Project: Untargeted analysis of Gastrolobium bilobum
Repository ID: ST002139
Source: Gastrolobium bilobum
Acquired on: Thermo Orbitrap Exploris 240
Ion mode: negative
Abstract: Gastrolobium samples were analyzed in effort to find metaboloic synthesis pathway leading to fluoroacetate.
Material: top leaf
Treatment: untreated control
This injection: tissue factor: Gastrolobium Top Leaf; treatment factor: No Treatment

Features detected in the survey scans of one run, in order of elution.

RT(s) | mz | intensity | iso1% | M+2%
193 | 228.982 | 7.1e4 | - | -
193 | 101.981 | 5.9e4 | - | -
194 | 112.991 | 5.1e4 | - | -
194 | 326.903 | 2.9e5 | - | -
195 | 384.862 | 5.2e4 | - | -
195 | 182.985 | 3.6e5 | - | -
196 | 394.891 | 1.8e5 | - | -
197 | 182.999 | 1.4e5 | - | -
197 | 229.009 | 7.8e4 | - | -
197 | 258.916 | 3.7e5 | - | -
197 | 182.973 | 5.5e4 | - | -
197 | 163.986 | 5.1e4 | - | -
197 | 227.060 | 6.1e4 | - | -
198 | 316.875 | 6.8e4 | - | -
198 | 157.872 | 6.9e4 | - | -
198 | 68.996 | 1.5e5 | - | -
198 | 80.975 | 9.5e4 | - | -
198 | 275.906 | 5.2e4 | - | -
199 | 155.874 | 1.2e5 | - | -
199 | 93.008 | 4.7e5 | - | -
199 | 93.021 | 1.4e5 | - | -
199 | 462.878 | 5.6e4 | - | -
200 | 160.842 | 3.6e5 | - | -
200 | 276.034 | 8.8e4 | - | -
200 | 68.996 | 1.2e5 | - | -
201 | 89.024 | 6.5e5 | 4 | 7
201 | 182.985 | 2.5e5 | - | -
202 | 162.839 | 3.4e5 | - | -
202 | 384.935 | 5.1e4 | - | -
203 | 197.963 | 4.2e5 | - | -
203 | 132.868 | 6.4e5 | - | -
203 | 212.979 | 1.4e5 | - | -
203 | 164.836 | 1.4e5 | - | -
203 | 182.999 | 9.6e4 | - | -
203 | 68.996 | 1.4e5 | - | -
203 | 132.868 | 5.8e5 | - | -
203 | 118.993 | 2.5e5 | - | -
203 | 168.989 | 9.0e4 | - | -
204 | 247.960 | 1.3e5 | - | -
204 | 89.024 | 6.2e5 | - | -
204 | 248.960 | 2.1e5 | - | -
204 | 316.948 | 1.2e5 | - | -
205 | 170.833 | 1.1e5 | - | -
205 | 102.957 | 8.9e4 | - | -
205 | 344.979 | 7.7e4 | - | -
205 | 89.024 | 6.3e5 | - | -
205 | 91.000 | 4.0e5 | - | -
205 | 129.976 | 2.1e5 | - | -
206 | 91.010 | 9.5e4 | - | -
206 | 116.929 | 2.8e5 | - | -
206 | 168.836 | 7.7e4 | - | -
206 | 89.024 | 5.6e5 | 4 | 5
206 | 100.934 | 5.2e5 | - | -
206 | 133.014 | 7.9e4 | - | -
206 | 68.996 | 1.4e5 | - | -
207 | 240.871 | 5.7e4 | - | -
207 | 190.888 | 5.6e4 | - | -
207 | 116.929 | 3.5e5 | - | -
207 | 119.947 | 8.4e4 | - | -
207 | 172.831 | 6.2e4 | - | -
207 | 214.880 | 9.9e4 | - | -
208 | 171.947 | 1.7e5 | - | -
208 | 223.909 | 6.8e4 | - | -
208 | 116.929 | 4.6e5 | - | -
208 | 93.008 | 4.4e5 | - | -
208 | 101.934 | 1.7e5 | - | -
208 | 254.015 | 8.2e4 | - | -
208 | 227.060 | 3.7e5 | - | -
209 | 89.024 | 5.1e5 | - | -
209 | 116.929 | 5.0e5 | - | -
209 | 194.906 | 2.2e5 | - | -
209 | 215.877 | 1.5e5 | - | -
209 | 177.903 | 1.1e5 | - | -
209 | 80.975 | 1.1e5 | - | -
209 | 367.907 | 7.6e4 | - | -
210 | 213.880 | 3.4e5 | - | -
210 | 101.941 | 5.8e4 | - | -
210 | 182.984 | 8.1e4 | - | -
210 | 169.834 | 4.3e5 | - | -
210 | 98.939 | 1.5e5 | - | -
210 | 226.996 | 6.1e4 | - | -
210 | 184.916 | 6.3e4 | - | -
210 | 396.891 | 5.4e4 | - | -
210 | 328.904 | 1.2e5 | - | -
210 | 262.912 | 5.7e4 | - | -
211 | 171.831 | 2.3e5 | - | -
211 | 167.837 | 3.6e5 | - | -
211 | 257.819 | 2.7e5 | - | -
211 | 68.002 | 1.1e5 | - | -
211 | 315.833 | 6.5e4 | - | -
211 | 145.924 | 4.4e5 | - | -
211 | 233.936 | 7.4e4 | - | -
212 | 68.996 | 1.0e5 | - | -
212 | 201.906 | 1.4e5 | - | -
212 | 198.851 | 5.7e4 | - | -
212 | 146.966 | 6.3e5 | - | -
212 | 101.934 | 4.8e5 | - | -
212 | 145.924 | 4.6e5 | - | -
212 | 255.822 | 2.6e5 | - | -
212 | 260.916 | 1.6e5 | - | -
